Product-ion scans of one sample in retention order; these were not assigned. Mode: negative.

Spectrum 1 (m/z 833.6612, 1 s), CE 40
(61.9884, 6)|(164.1532, 3)|(170.8934, 3)|(201.0718, 41)
(202.0554, 7)|(202.0788, 100)|(202.9768, 3)|(203.0530, 3)
(203.0610, 5)|(203.0867, 100)|(255.2948, 3)|(284.9460, 3)
(304.8633, 3)|(606.9217, 4)

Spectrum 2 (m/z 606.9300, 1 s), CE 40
(83.0293, 3)|(201.0712, 33)|(202.0788, 89)|(203.0872, 100)
(269.0167, 3)|(283.8601, 3)|(475.8552, 3)|(507.7996, 3)
(606.9384, 3)

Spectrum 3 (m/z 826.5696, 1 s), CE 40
(61.9885, 9)|(115.0251, 4)|(128.0128, 3)|(146.9657, 8)
(201.0720, 32)|(202.0788, 98)|(203.0522, 3)|(203.0868, 100)
(376.2925, 3)|(376.4052, 3)|(525.2765, 3)

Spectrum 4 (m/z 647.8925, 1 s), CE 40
(61.9884, 6)|(146.9658, 8)|(195.9724, 3)|(201.0715, 37)
(202.0788, 84)|(203.0867, 100)

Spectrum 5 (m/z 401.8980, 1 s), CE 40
(54.0468, 3)|(61.9884, 39)|(71.9230, 3)|(146.9661, 29)
(201.0720, 36)|(202.0788, 89)|(203.0517, 3)|(203.0870, 100)
(219.0826, 4)|(331.1196, 3)

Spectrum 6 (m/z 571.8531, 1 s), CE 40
(61.9885, 17)|(146.9663, 26)|(201.0715, 32)|(202.0788, 87)
(203.0869, 100)|(316.9219, 3)|(450.3723, 3)|(471.9294, 3)

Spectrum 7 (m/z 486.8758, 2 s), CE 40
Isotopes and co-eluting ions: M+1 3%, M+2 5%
(61.9885, 20)|(65.9595, 3)|(146.9661, 22)|(199.9006, 3)
(201.0717, 36)|(202.0568, 3)|(202.0788, 90)|(202.9786, 3)
(203.0871, 100)

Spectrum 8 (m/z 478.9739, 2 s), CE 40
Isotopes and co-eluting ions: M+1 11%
(92.0094, 3)|(201.0712, 41)|(202.0788, 92)|(203.0869, 100)
(392.9766, 3)|(432.4818, 3)|(478.9722, 3)

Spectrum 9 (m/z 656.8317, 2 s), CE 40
(61.9885, 16)|(146.9666, 10)|(174.8539, 4)|(188.0959, 3)
(201.0717, 35)|(202.0788, 100)|(202.1030, 6)|(203.0869, 99)
(481.6919, 3)

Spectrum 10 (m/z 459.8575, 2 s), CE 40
(61.9885, 16)|(119.9481, 3)|(131.9633, 3)|(146.9659, 14)
(175.9265, 2)|(201.0716, 34)|(202.0788, 93)|(203.0870, 100)

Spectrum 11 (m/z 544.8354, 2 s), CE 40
(58.0758, 4)|(61.9885, 9)|(146.9659, 17)|(201.0712, 37)
(202.0788, 95)|(203.0521, 4)|(203.0872, 100)|(220.0415, 3)
(319.1350, 3)

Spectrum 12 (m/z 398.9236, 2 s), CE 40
(61.9886, 13)|(78.0063, 3)|(146.9663, 10)|(201.0715, 52)
(202.0788, 100)|(203.0873, 100)|(217.1128, 4)|(273.2015, 3)

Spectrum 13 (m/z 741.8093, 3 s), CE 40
(61.9884, 7)|(146.9662, 11)|(191.1621, 4)|(201.0712, 41)
(202.0579, 3)|(202.0788, 98)|(203.0867, 100)|(579.1338, 4)
(606.9258, 4)

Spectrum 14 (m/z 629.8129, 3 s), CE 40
(61.9885, 11)|(146.9660, 15)|(174.8519, 3)|(201.0710, 37)
(202.0788, 92)|(203.0868, 100)|(219.1153, 3)|(320.2800, 3)
(437.7879, 3)|(519.8094, 3)

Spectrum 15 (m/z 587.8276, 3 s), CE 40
(61.9884, 6)|(107.0091, 3)|(146.9665, 16)|(201.0718, 34)
(202.0788, 92)|(203.0872, 100)|(268.7737, 3)|(350.2634, 4)
(403.8710, 3)|(442.4189, 4)

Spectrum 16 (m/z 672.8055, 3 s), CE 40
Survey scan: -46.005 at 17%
(61.9885, 10)|(108.9312, 3)|(118.9823, 4)|(146.9663, 11)
(172.8088, 3)|(201.0718, 34)|(202.0788, 100)|(203.0870, 96)
(550.2846, 4)

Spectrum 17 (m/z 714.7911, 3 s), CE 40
(61.9885, 10)|(83.0139, 3)|(137.8365, 3)|(146.9668, 17)
(201.0712, 40)|(202.0554, 7)|(202.0788, 96)|(203.0869, 100)
(653.9827, 3)

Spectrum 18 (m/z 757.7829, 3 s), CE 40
(61.9885, 9)|(146.9664, 13)|(201.0713, 38)|(202.0788, 94)
(202.1026, 5)|(203.0504, 4)|(203.0868, 100)|(230.9281, 3)
(370.9591, 3)|(411.9933, 3)

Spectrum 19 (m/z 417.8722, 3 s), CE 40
(61.9885, 8)|(75.9219, 3)|(120.0596, 3)|(138.9723, 2)
(146.9660, 5)|(160.8630, 3)|(201.0714, 32)|(202.0788, 89)
(203.0868, 100)|(382.1825, 3)

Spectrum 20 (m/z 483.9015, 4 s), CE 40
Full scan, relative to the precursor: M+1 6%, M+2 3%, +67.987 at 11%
(61.9886, 7)|(146.9663, 7)|(161.0831, 3)|(201.0716, 34)
(202.0788, 100)|(203.0517, 3)|(203.0869, 91)

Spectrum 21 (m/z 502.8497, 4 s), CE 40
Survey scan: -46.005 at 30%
(61.9886, 5)|(85.9522, 3)|(146.9660, 6)|(171.8770, 3)
(201.0722, 36)|(202.0788, 100)|(202.9799, 2)|(203.0870, 100)
(268.9108, 2)

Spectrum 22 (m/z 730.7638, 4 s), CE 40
(52.9427, 3)|(61.9884, 9)|(73.0059, 3)|(146.9666, 9)
(201.0720, 33)|(202.0788, 99)|(203.0870, 100)|(266.0893, 3)
(305.7972, 3)|(372.8743, 3)|(614.2687, 3)

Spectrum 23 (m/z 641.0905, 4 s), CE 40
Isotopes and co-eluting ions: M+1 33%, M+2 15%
(54.9405, 3)|(61.9885, 10)|(146.9665, 6)|(201.0715, 29)
(202.0788, 92)|(203.0868, 100)|(215.1101, 3)|(222.8247, 3)
(534.9435, 3)

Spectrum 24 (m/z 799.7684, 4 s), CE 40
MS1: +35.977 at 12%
(61.9884, 6)|(104.9590, 3)|(146.9659, 7)|(201.0716, 38)
(202.0788, 90)|(203.0869, 100)|(435.1232, 3)

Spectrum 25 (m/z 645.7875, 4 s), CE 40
(61.9885, 7)|(77.8948, 3)|(146.9664, 8)|(169.8442, 3)
(201.0716, 34)|(202.0788, 100)|(202.9759, 4)|(203.0871, 92)
(482.1653, 4)|(512.1244, 3)

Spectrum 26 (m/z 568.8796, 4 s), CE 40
(61.9886, 8)|(72.9976, 3)|(84.9218, 3)|(144.1163, 3)
(146.9660, 7)|(201.0709, 31)|(202.0788, 93)|(203.0512, 4)
(203.0872, 100)|(222.2718, 3)

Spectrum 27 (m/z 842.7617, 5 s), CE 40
(61.9886, 8)|(146.9658, 7)|(201.0714, 28)|(202.0788, 95)
(202.1031, 6)|(203.0871, 100)|(242.2746, 3)|(299.6766, 2)
(468.4022, 3)

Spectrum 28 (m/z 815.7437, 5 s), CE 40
(61.9884, 6)|(146.9668, 10)|(200.9794, 3)|(201.0715, 37)
(202.0587, 2)|(202.0788, 100)|(203.0868, 96)|(219.0831, 4)
(647.1774, 3)|(720.1696, 3)

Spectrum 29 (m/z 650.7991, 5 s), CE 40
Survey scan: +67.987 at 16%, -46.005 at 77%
(61.0686, 3)|(61.9886, 6)|(108.1448, 3)|(132.0710, 4)
(146.9661, 6)|(158.9017, 3)|(201.0718, 30)|(202.0577, 2)
(202.0788, 100)|(202.1027, 6)|(203.0868, 95)

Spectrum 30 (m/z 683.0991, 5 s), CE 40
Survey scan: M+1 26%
(163.9449, 3)|(201.0718, 34)|(202.0788, 100)|(203.0868, 98)
(521.1227, 3)

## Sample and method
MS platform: Thermo Orbitrap Exploris 120
Run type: pooled QC
Method: QC scan range m/z 390-1050
Run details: chromatography: HILIC; Atlantis Premier BEH Z-HILIC Column (2.1 × 100 mm, 1.7 μm); material: Colon
Data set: Untargeted metabolomics of the colon tissues from TIGARf/f mice and TIGARf/fVil1-Cre mice
Repository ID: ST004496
